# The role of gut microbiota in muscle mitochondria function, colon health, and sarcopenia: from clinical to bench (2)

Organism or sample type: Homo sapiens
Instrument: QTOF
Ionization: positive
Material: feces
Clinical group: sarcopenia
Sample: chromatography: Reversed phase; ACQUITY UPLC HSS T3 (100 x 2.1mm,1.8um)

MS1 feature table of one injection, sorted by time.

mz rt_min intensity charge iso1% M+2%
371.184 1.13 2.6e2 - - -
167.056 1.14 1.4e3 - - -
69.070 1.14 1.3e3 - - -
235.119 1.14 1.3e3 - - -
269.149 1.14 1.1e3 - - -
297.145 1.14 1.0e3 - - -
375.186 1.14 9.9e2 - - -
263.110 1.14 9.3e2 - - -
214.108 1.14 8.8e2 - - -
126.066 1.14 8.4e2 - - -
236.115 1.14 8.2e2 - - -
302.132 1.14 7.6e2 - - -
243.135 1.14 7.0e2 - - -
181.100 1.14 5.9e2 - - -
99.026 1.14 5.9e2 - - -
230.149 1.14 5.7e2 - - -
197.094 1.14 5.4e2 - - -
86.061 1.14 5.2e2 - - -
320.170 1.14 5.2e2 - - -
436.191 1.14 5.1e2 - - -
232.119 1.14 5.0e2 - - -
257.119 1.14 4.9e2 - - -
344.135 1.14 4.7e2 - - -
291.154 1.14 4.5e2 - - -
289.090 1.14 4.3e2 - - -
374.145 1.14 4.2e2 - - -
184.060 1.14 3.6e2 - - -
255.100 1.14 3.4e2 - - -
306.156 1.14 3.3e2 - - -
345.057 1.14 3.0e2 - - -
119.050 1.14 2.9e2 - - -
388.161 1.14 2.7e2 - - -
73.011 1.15 1.3e3 - - -
200.128 1.15 6.9e2 - - -
274.990 1.15 6.8e2 - - -
143.118 1.15 6.5e2 - - -
201.124 1.15 6.2e2 - - -
329.084 1.15 6.0e2 - - -
338.040 1.15 5.9e2 - - -
276.110 1.15 5.9e2 - - -
316.099 1.15 5.3e2 - - -
202.109 1.15 4.8e2 - - -
311.124 1.15 3.4e2 - - -
385.163 1.15 2.5e2 - - -
354.046 1.16 1.5e3 - - -
215.103 1.16 7.7e2 - - -
302.160 1.16 7.3e2 - - -
353.120 1.16 6.8e2 - - -
331.099 1.16 6.4e2 - - -
114.066 1.16 5.3e2 - - -
278.123 1.16 4.6e2 - - -
192.962 1.17 1.1e3 - - -
247.129 1.17 8.8e2 - - -
237.087 1.17 6.8e2 - - -
205.021 1.17 6.3e2 - - -
84.045 1.17 5.8e2 - - -
284.150 1.17 5.6e2 - - -
274.163 1.17 5.2e2 - - -
206.139 1.17 4.6e2 - - -
291.105 1.17 4.5e2 - - -
130.050 1.17 3.4e2 - - -
148.060 1.17 2.8e2 - - -
188.073 1.18 1.0e3 - - -
295.129 1.18 6.6e2 - - -
77.039 1.18 6.1e2 - - -
261.145 1.18 5.5e2 - - -
218.109 1.18 5.4e2 - - -
179.081 1.18 5.3e2 - - -
104.108 1.18 4.9e2 - - -
203.175 1.18 4.0e2 - - -
166.135 1.18 3.9e2 - - -
177.066 1.18 3.1e2 - - -
274.104 1.18 2.8e2 - - -
176.092 1.18 9.9e2 - - -
144.102 1.18 5.7e2 - - -
327.156 1.18 4.5e2 - - -
221.092 1.18 3.5e2 - - -
241.118 1.19 1.1e3 - - -
308.122 1.19 1.1e3 - - -
270.140 1.19 9.3e2 - - -
282.121 1.19 7.3e2 - - -
305.056 1.19 4.9e2 - - -
252.123 1.19 4.8e2 - - -
230.070 1.20 1.5e3 - - -
188.092 1.20 1.3e3 - - -
324.096 1.20 1.1e3 - - -
198.159 1.20 9.2e2 - - -
98.060 1.20 8.9e2 - - -
300.117 1.20 8.4e2 - - -
116.070 1.20 8.2e2 - - -
326.160 1.20 5.4e2 - - -
301.148 1.20 4.8e2 - - -
187.108 1.20 4.6e2 - - -
252.087 1.20 3.6e2 - - -
180.066 1.21 1.4e3 - - -
259.129 1.21 7.2e2 - - -
186.077 1.21 6.8e2 - - -
210.075 1.21 6.0e2 - - -
281.113 1.21 5.5e2 - - -
289.141 1.21 4.8e2 - - -
258.137 1.21 4.8e2 - - -
266.186 1.21 4.3e2 - - -
112.076 1.21 2.8e2 - - -
238.094 1.22 1.3e3 - - -
275.160 1.22 8.7e2 - - -
218.103 1.22 6.4e2 - - -
229.154 1.23 1.0e3 - - -
223.108 1.23 9.8e2 - - -
292.148 1.23 6.4e2 - - -
227.139 1.23 4.2e2 - - -
234.091 1.23 3.3e2 - - -
188.054 1.23 3.2e2 - - -
372.172 1.23 2.3e2 - - -
140.071 1.23 1.4e3 - - -
235.991 1.23 7.4e2 - - -
228.171 1.23 5.9e2 - - -
314.161 1.23 5.2e2 - - -
299.164 1.23 4.4e2 - - -
233.113 1.23 3.9e2 - - -
340.139 1.23 3.4e2 - - -
287.160 1.23 3.0e2 - - -
355.150 1.23 2.6e2 - - -
149.046 1.24 1.1e3 - - -
150.092 1.24 8.1e2 - - -
284.116 1.24 7.0e2 - - -
239.021 1.24 7.0e2 - - -
202.032 1.24 4.0e2 - - -
287.137 1.24 3.7e2 - - -
113.994 1.24 3.4e2 - - -
140.034 1.25 1.1e3 - - -
124.050 1.25 7.6e2 - - -
194.117 1.25 7.1e2 - - -
94.029 1.25 6.1e2 - - -
262.068 1.25 5.7e2 - - -
206.085 1.25 4.5e2 - - -
280.127 1.25 4.4e2 - - -
201.159 1.25 4.2e2 - - -
221.028 1.25 3.8e2 - - -
216.133 1.25 3.4e2 - - -
122.023 1.26 8.8e2 - - -
310.129 1.26 5.2e2 - - -
133.032 1.26 5.1e2 - - -
218.079 1.26 5.0e2 - - -
341.170 1.26 4.4e2 - - -
163.123 1.26 4.1e2 - - -
156.980 1.26 3.8e2 - - -
358.151 1.26 3.0e2 - - -
170.092 1.27 5.0e2 - - -
256.119 1.28 8.5e2 - - -
298.165 1.28 4.2e2 - - -
61.012 1.28 3.8e2 - - -
156.066 1.28 3.6e2 - - -
125.026 1.28 3.2e2 - - -
56.966 1.28 3.1e2 - - -
283.166 1.28 2.8e2 - - -
288.153 1.28 9.8e2 - - -
185.997 1.28 8.0e2 - - -
396.129 1.28 5.9e2 - - -
295.165 1.28 5.4e2 - - -
283.129 1.28 4.5e2 - - -
309.144 1.28 4.2e2 - - -
179.117 1.28 4.2e2 - - -
245.150 1.28 4.0e2 - - -
173.066 1.28 3.9e2 - - -
323.124 1.28 2.9e2 - - -
108.045 1.29 8.9e2 - - -
302.207 1.29 8.8e2 - - -
208.097 1.29 7.4e2 - - -
167.056 1.29 6.8e2 - - -
244.126 1.29 5.2e2 - - -
93.070 1.29 4.0e2 - - -
215.102 1.29 3.9e2 - - -
69.994 1.29 3.1e2 - - -
255.170 1.30 7.4e2 - - -
107.049 1.30 5.1e2 - - -
269.114 1.30 4.7e2 - - -
91.055 1.30 4.2e2 - - -
251.139 1.30 3.0e2 - - -
437.239 1.31 4.1e2 - - -
258.142 1.31 3.6e2 - - -
316.175 1.31 3.3e2 - - -
194.081 1.32 1.3e3 - - -
245.100 1.32 7.1e2 - - -
74.061 1.32 6.8e2 - - -
304.140 1.32 6.2e2 - - -
344.170 1.32 4.4e2 - - -
125.071 1.32 3.8e2 - - -
276.103 1.32 3.1e2 - - -
230.143 1.32 2.8e2 - - -
203.139 1.33 7.9e2 - - -
332.179 1.33 6.8e2 - - -
152.058 1.33 6.6e2 - - -
238.108 1.33 6.2e2 - - -
339.155 1.33 4.2e2 - - -
315.115 1.33 3.5e2 - - -
156.113 1.33 9.1e2 - - -
244.202 1.33 7.6e2 - - -
222.112 1.33 6.7e2 - - -
279.134 1.33 4.0e2 - - -
86.061 1.34 5.8e2 - - -
